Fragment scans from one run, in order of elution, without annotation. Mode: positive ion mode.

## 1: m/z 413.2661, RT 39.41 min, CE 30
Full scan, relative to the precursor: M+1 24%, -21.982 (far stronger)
61.001 ... 133 | 126.971 ... 145 | 226.969 ... 324 | 251.003 ... 866 | 269.013 ... 999 | 301.141 ... 178 | 311.062 ... 583 | 413.267 ... 267

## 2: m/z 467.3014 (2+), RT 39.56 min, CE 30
69.023 ... 35 | 73.029 ... 71 | 80.055 ... 130 | 87.045 ... 98 | 87.081 ... 39 | 89.061 ... 868 | 90.064 ... 53 | 91.590 ... 148 | 102.068 ... 180 | 104.076 ... 38 | 107.071 ... 86 | 112.896 ... 46 | 124.081 ... 82 | 133.086 ... 999 | 134.089 ... 87 | 146.095 ... 51 | 149.118 ... 122 | 155.099 ... 72 | 163.374 ... 41 | 177.112 ... 332 | 178.115 ... 58 | 199.126 ... 83 | 231.832 ... 36 | 233.921 ... 43 | 250.048 ... 38 | 281.374 ... 43 | 283.177 ... 61 | 305.488 ... 39 | 401.416 ... 46 | 460.847 ... 47 | 525.522 ... 44 | 828.035 ... 50

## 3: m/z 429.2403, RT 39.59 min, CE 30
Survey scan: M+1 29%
50.366 ... 250 | 53.861 ... 322 | 58.381 ... 324 | 78.637 ... 340 | 79.620 ... 304 | 91.595 ... 999 | 97.167 ... 373 | 193.681 ... 320 | 204.134 ... 421 | 285.219 ... 340 | 327.081 ... 746

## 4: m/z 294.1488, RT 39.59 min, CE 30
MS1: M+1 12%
71.930 ... 89 | 72.924 ... 78 | 72.937 ... 103 | 85.963 ... 75 | 90.948 ... 376 | 96.922 ... 324 | 102.948 ... 94 | 108.959 ... 142 | 112.896 ... 112 | 127.073 ... 144 | 130.979 ... 999 | 132.995 ... 169 | 139.073 ... 293 | 147.982 ... 153 | 148.990 ... 685 | 149.023 ... 202 | 151.005 ... 159 | 151.073 ... 138 | 159.866 ... 81 | 163.977 ... 168 | 165.993 ... 306 | 172.124 ... 94 | 191.037 ... 479 | 193.828 ... 101 | 234.947 ... 172 | 235.170 ... 112 | 263.015 ... 108

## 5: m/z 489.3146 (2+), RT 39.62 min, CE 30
73.029 ... 110 | 76.536 ... 51 | 78.640 ... 46 | 80.055 ... 132 | 81.738 ... 48 | 83.043 ... 54 | 87.045 ... 142 | 89.061 ... 999 | 91.594 ... 99 | 102.068 ... 161 | 102.823 ... 51 | 107.210 ... 55 | 124.081 ... 90 | 133.086 ... 737 | 149.117 ... 101 | 155.098 ... 80 | 177.113 ... 296 | 221.138 ... 68 | 393.249 ... 60 | 480.538 ... 60

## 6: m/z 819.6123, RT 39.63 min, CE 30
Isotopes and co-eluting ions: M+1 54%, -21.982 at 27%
81.370 ... 140 | 86.617 ... 148 | 91.595 ... 999 | 127.772 ... 153 | 234.632 ... 160 | 245.460 ... 164 | 398.372 ... 178 | 625.399 ... 203

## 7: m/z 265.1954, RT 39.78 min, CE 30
59.050 ... 90 | 78.998 ... 92 | 84.961 ... 999 | 87.045 ... 98 | 97.008 ... 601 | 101.060 ... 34 | 102.971 ... 210 | 112.896 ... 101 | 115.076 ... 30 | 120.981 ... 32 | 127.073 ... 281 | 135.003 ... 51 | 139.055 ... 238 | 139.073 ... 284 | 145.017 ... 267 | 149.024 ... 101 | 161.939 ... 33 | 163.028 ... 682 | 181.039 ... 120 | 181.101 ... 73 | 205.075 ... 274 | 223.085 ... 58

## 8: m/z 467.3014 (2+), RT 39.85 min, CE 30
68.048 ... 42 | 73.029 ... 72 | 73.436 ... 30 | 75.016 ... 41 | 76.386 ... 31 | 80.055 ... 96 | 87.045 ... 165 | 89.061 ... 999 | 90.064 ... 44 | 91.589 ... 72 | 91.596 ... 159 | 102.068 ... 113 | 106.697 ... 37 | 107.071 ... 62 | 107.831 ... 37 | 117.092 ... 37 | 124.081 ... 98 | 131.071 ... 55 | 133.086 ... 925 | 134.089 ... 56 | 146.094 ... 47 | 149.118 ... 108 | 151.695 ... 38 | 155.099 ... 60 | 177.112 ... 325 | 221.140 ... 55 | 283.174 ... 57

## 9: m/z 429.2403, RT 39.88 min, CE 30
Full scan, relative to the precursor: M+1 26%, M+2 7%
52.370 ... 255 | 54.293 ... 270 | 55.640 ... 228 | 55.671 ... 208 | 55.849 ... 221 | 88.672 ... 229 | 90.977 ... 453 | 91.592 ... 999 | 91.880 ... 258 | 142.200 ... 268 | 255.409 ... 305 | 327.078 ... 505

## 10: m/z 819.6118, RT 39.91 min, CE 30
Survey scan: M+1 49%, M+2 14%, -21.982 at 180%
101.104 ... 756 | 303.229 ... 886 | 363.775 ... 900 | 401.261 ... 913 | 694.599 ... 999 | 762.513 ... 896

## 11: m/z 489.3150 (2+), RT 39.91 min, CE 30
73.029 ... 152 | 73.065 ... 47 | 80.055 ... 121 | 86.137 ... 39 | 87.045 ... 187 | 89.061 ... 999 | 90.064 ... 69 | 91.590 ... 59 | 91.595 ... 102 | 102.068 ... 145 | 107.071 ... 66 | 115.383 ... 41 | 117.091 ... 50 | 124.081 ... 94 | 131.070 ... 49 | 133.086 ... 915 | 134.090 ... 96 | 146.560 ... 45 | 149.117 ... 132 | 167.883 ... 41 | 177.112 ... 299 | 178.116 ... 55 | 221.139 ... 96 | 221.566 ... 50 | 327.254 ... 64 | 335.554 ... 53 | 512.503 ... 48 | 551.635 ... 53 | 637.652 ... 67

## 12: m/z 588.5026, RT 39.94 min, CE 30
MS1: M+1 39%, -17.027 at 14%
55.019 ... 462 | 56.022 ... 52 | 71.086 ... 34 | 73.029 ... 316 | 74.033 ... 37 | 89.007 ... 259 | 90.010 ... 45 | 91.002 ... 74 | 107.017 ... 52 | 115.022 ... 316 | 116.025 ... 59 | 117.018 ... 121 | 131.053 ... 32 | 143.017 ... 999 | 144.020 ... 270 | 145.012 ... 335 | 161.027 ... 79 | 163.023 ... 34 | 203.074 ... 112 | 204.078 ... 36 | 205.069 ... 40

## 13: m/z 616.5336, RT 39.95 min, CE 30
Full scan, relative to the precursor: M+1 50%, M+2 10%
56.813 ... 135 | 62.337 ... 140 | 63.528 ... 156 | 85.637 ... 187 | 91.593 ... 999 | 123.022 ... 179 | 134.425 ... 169 | 135.731 ... 184 | 138.878 ... 202 | 176.575 ... 173 | 243.662 ... 188

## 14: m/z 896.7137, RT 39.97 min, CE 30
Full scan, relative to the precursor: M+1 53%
81.071 ... 252 | 95.086 ... 448 | 108.879 ... 228 | 135.118 ... 279 | 197.081 ... 999 | 269.197 ... 262 | 305.366 ... 310 | 343.239 ... 232 | 347.357 ... 242 | 481.455 ... 281 | 544.639 ... 293 | 702.892 ... 288 | 810.481 ... 280

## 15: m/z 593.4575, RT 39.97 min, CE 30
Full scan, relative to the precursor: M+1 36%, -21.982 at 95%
65.938 ... 29 | 65.941 ... 33 | 66.049 ... 17 | 66.052 ... 24 | 83.949 ... 16 | 117.933 ... 14 | 148.925 ... 14 | 309.327 ... 45 | 310.311 ... 216 | 311.315 ... 37 | 327.338 ... 35 | 401.443 ... 16 | 593.459 ... 999

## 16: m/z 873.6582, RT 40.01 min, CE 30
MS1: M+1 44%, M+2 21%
193.993 ... 780 | 403.397 ... 858 | 524.139 ... 884 | 581.975 ... 999

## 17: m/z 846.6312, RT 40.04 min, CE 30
70.603 ... 98 | 91.594 ... 999 | 198.320 ... 128 | 711.293 ... 150

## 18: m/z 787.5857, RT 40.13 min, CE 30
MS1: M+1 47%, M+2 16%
57.084 ... 125 | 81.945 ... 122 | 84.034 ... 146 | 176.925 ... 153 | 184.074 ... 999 | 567.219 ... 191 | 579.123 ... 182 | 671.955 ... 181

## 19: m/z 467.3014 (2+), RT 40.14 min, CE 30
73.029 ... 104 | 73.066 ... 81 | 80.056 ... 96 | 83.729 ... 36 | 87.045 ... 177 | 89.061 ... 999 | 90.064 ... 70 | 91.591 ... 215 | 91.597 ... 59 | 95.086 ... 38 | 102.068 ... 75 | 103.086 ... 37 | 109.102 ... 40 | 124.081 ... 125 | 131.070 ... 55 | 133.086 ... 845 | 134.089 ... 92 | 138.014 ... 34 | 149.118 ... 160 | 155.099 ... 75 | 177.112 ... 297 | 178.116 ... 46 | 209.603 ... 35 | 221.138 ... 107 | 353.839 ... 36 | 375.312 ... 36 | 375.505 ... 41 | 459.748 ... 45 | 523.117 ... 45 | 526.655 ... 40 | 715.760 ... 45 | 848.201 ... 44

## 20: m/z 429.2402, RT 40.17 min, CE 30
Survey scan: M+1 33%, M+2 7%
62.810 ... 220 | 79.649 ... 239 | 91.590 ... 999 | 91.596 ... 976 | 130.752 ... 246 | 174.454 ... 293 | 327.080 ... 376

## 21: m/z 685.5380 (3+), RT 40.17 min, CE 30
198.253 ... 27 | 239.096 ... 37 | 355.071 ... 43 | 356.071 ... 66 | 359.030 ... 103 | 360.029 ... 92 | 381.300 ... 102 | 403.283 ... 113 | 429.090 ... 75 | 430.089 ... 75 | 461.726 ... 37 | 568.630 ... 42 | 603.537 ... 71 | 604.540 ... 49 | 625.517 ... 115 | 626.523 ... 75 | 685.539 ... 999 | 837.670 ... 40 | 1133.213 ... 49 | 1610.643 ... 44 | 1859.722 ... 52

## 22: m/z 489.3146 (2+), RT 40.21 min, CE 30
73.029 ... 73 | 77.997 ... 45 | 80.055 ... 137 | 87.045 ... 141 | 89.061 ... 999 | 90.064 ... 47 | 90.801 ... 46 | 91.591 ... 142 | 102.068 ... 130 | 107.071 ... 55 | 113.838 ... 54 | 124.082 ... 87 | 131.070 ... 65 | 133.086 ... 809 | 146.095 ... 102 | 149.118 ... 114 | 177.112 ... 317 | 221.139 ... 70 | 240.798 ... 46 | 326.404 ... 59

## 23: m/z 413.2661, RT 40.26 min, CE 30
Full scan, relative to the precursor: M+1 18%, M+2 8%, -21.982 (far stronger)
68.013 ... 107 | 132.136 ... 133 | 208.956 ... 154 | 226.968 ... 234 | 251.003 ... 762 | 269.015 ... 999 | 311.062 ... 524 | 399.098 ... 136 | 413.268 ... 179

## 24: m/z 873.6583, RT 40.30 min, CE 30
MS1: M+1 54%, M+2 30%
81.931 ... 817 | 308.377 ... 988 | 433.015 ... 955 | 530.492 ... 962 | 626.554 ... 956 | 719.057 ... 915 | 735.725 ... 999 | 768.677 ... 903 | 869.489 ... 918

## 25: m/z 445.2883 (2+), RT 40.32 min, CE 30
65.787 ... 54 | 66.798 ... 66 | 69.071 ... 86 | 73.029 ... 134 | 80.055 ... 120 | 82.040 ... 66 | 87.045 ... 112 | 89.061 ... 999 | 91.058 ... 71 | 91.591 ... 104 | 91.596 ... 101 | 100.843 ... 62 | 102.068 ... 61 | 124.081 ... 91 | 133.086 ... 891 | 139.112 ... 73 | 149.118 ... 114 | 175.097 ... 73 | 177.113 ... 299 | 186.306 ... 74 | 203.128 ... 565 | 204.132 ... 111 | 234.384 ... 64 | 265.512 ... 74 | 359.028 ... 114 | 369.037 ... 81 | 424.829 ... 83

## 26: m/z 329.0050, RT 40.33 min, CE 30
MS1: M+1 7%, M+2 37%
98.985 ... 999 | 112.897 ... 37 | 124.923 ... 31 | 159.042 ... 193 | 174.993 ... 95 | 176.989 ... 51 | 184.969 ... 187 | 227.016 ... 70

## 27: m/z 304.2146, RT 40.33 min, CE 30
69.071 ... 281 | 111.117 ... 999 | 112.121 ... 77 | 199.170 ... 67

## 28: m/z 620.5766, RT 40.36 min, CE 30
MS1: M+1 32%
81.071 ... 869 | 95.086 ... 999 | 144.950 ... 742 | 150.158 ... 705

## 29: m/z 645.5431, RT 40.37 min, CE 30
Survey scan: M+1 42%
51.944 ... 102 | 53.978 ... 108 | 59.948 ... 116 | 629.387 ... 155 | 645.541 ... 999

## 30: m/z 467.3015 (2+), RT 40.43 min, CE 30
69.634 ... 35 | 73.029 ... 117 | 79.503 ... 34 | 80.055 ... 122 | 87.045 ... 160 | 89.061 ... 999 | 91.591 ... 70 | 91.596 ... 57 | 96.628 ... 37 | 102.068 ... 86 | 103.405 ... 37 | 107.071 ... 93 | 123.018 ... 37 | 124.081 ... 119 | 126.981 ... 40 | 133.086 ... 792 | 149.118 ... 126 | 155.100 ... 80 | 177.113 ... 333 | 199.125 ... 37 | 221.139 ... 77 | 283.177 ... 47 | 318.056 ... 40 | 551.496 ... 41 | 736.062 ... 43 | 925.788 ... 46

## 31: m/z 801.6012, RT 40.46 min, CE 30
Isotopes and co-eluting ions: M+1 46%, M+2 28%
184.074 ... 999 | 308.249 ... 615 | 333.271 ... 591 | 639.176 ... 641 | 652.062 ... 669

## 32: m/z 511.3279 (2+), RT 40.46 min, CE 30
73.029 ... 93 | 74.258 ... 75 | 80.055 ... 100 | 87.045 ... 145 | 89.060 ... 999 | 91.593 ... 412 | 101.963 ... 90 | 102.055 ... 79 | 102.068 ... 201 | 117.091 ... 100 | 124.081 ... 120 | 133.086 ... 738 | 149.117 ... 183 | 155.099 ... 118 | 163.898 ... 95 | 166.979 ... 78 | 177.113 ... 266 | 221.139 ... 104 | 222.249 ... 78 | 285.484 ... 83 | 444.831 ... 104 | 463.450 ... 97 | 709.352 ... 93

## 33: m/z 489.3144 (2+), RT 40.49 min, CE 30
73.029 ... 122 | 80.055 ... 62 | 81.352 ... 43 | 87.045 ... 150 | 87.594 ... 42 | 89.061 ... 999 | 91.591 ... 170 | 100.379 ... 41 | 102.068 ... 82 | 107.071 ... 72 | 109.894 ... 42 | 117.091 ... 53 | 124.081 ... 76 | 133.086 ... 846 | 134.090 ... 54 | 143.263 ... 46 | 143.278 ... 45 | 149.117 ... 119 | 155.100 ... 77 | 177.112 ... 386 | 179.931 ... 46 | 182.700 ... 52 | 199.125 ... 66 | 221.139 ... 101 | 293.800 ... 51 | 294.646 ... 41 | 327.254 ... 109 | 795.915 ... 53 | 864.424 ... 55 | 888.698 ... 50

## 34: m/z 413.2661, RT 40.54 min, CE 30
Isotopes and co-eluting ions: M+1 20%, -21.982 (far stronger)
89.084 ... 125 | 120.901 ... 106 | 226.968 ... 200 | 251.004 ... 590 | 269.014 ... 999 | 311.060 ... 597 | 413.266 ... 208

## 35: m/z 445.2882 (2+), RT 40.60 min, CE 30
71.086 ... 62 | 73.029 ... 165 | 73.065 ... 82 | 76.719 ... 63 | 80.056 ... 98 | 87.045 ... 169 | 89.060 ... 999 | 91.058 ... 59 | 91.593 ... 230 | 102.068 ... 117 | 107.071 ... 103 | 111.073 ... 61 | 121.007 ... 56 | 121.776 ... 54 | 124.081 ... 121 | 133.086 ... 798 | 149.117 ... 141 | 177.113 ... 337 | 199.126 ... 66 | 203.128 ... 545 | 204.131 ... 71 | 221.139 ... 90 | 587.432 ... 85 | 767.971 ... 68

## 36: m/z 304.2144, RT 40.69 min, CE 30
69.071 ... 285 | 111.117 ... 999 | 112.121 ... 83 | 199.169 ... 67

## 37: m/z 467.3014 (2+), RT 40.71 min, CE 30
72.915 ... 44 | 73.029 ... 93 | 80.055 ... 97 | 82.369 ... 43 | 87.045 ... 137 | 89.061 ... 999 | 91.594 ... 114 | 102.068 ... 97 | 107.071 ... 92 | 124.081 ... 70 | 133.086 ... 919 | 149.118 ... 116 | 156.275 ... 42 | 160.998 ... 50 | 164.105 ... 51 | 177.112 ... 289 | 177.305 ... 43 | 216.096 ... 47 | 221.139 ... 66 | 283.173 ... 55 | 329.485 ... 42 | 396.372 ... 50 | 402.155 ... 45 | 504.699 ... 47 | 512.468 ... 48 | 586.880 ... 50

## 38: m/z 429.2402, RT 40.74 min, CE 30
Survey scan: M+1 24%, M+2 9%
147.836 ... 706 | 164.827 ... 688 | 164.918 ... 692 | 327.079 ... 999

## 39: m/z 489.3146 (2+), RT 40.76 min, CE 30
71.046 ... 43 | 73.029 ... 78 | 73.065 ... 46 | 80.055 ... 97 | 82.874 ... 53 | 87.045 ... 164 | 87.674 ... 46 | 89.060 ... 999 | 90.064 ... 55 | 91.593 ... 128 | 98.350 ... 45 | 102.068 ... 151 | 107.071 ... 68 | 108.652 ... 53 | 115.876 ... 56 | 124.081 ... 56 | 133.086 ... 679 | 134.089 ... 69 | 146.095 ... 62 | 149.118 ... 98 | 155.610 ... 56 | 162.477 ... 49 | 177.113 ... 227 | 192.641 ... 59 | 296.667 ... 55 | 327.255 ... 60 | 734.190 ... 65

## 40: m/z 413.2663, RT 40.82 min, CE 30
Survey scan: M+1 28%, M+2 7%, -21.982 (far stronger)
57.025 ... 104 | 226.968 ... 282 | 243.969 ... 130 | 251.004 ... 695 | 269.014 ... 999 | 311.061 ... 688 | 341.833 ... 147 | 413.266 ... 365

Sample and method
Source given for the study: Reticulitermes speratus
MS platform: Q Exactive
Sample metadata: tissue: Worker midgut content; isolate: WMC_MT548; organism: Reticulitermes speratus
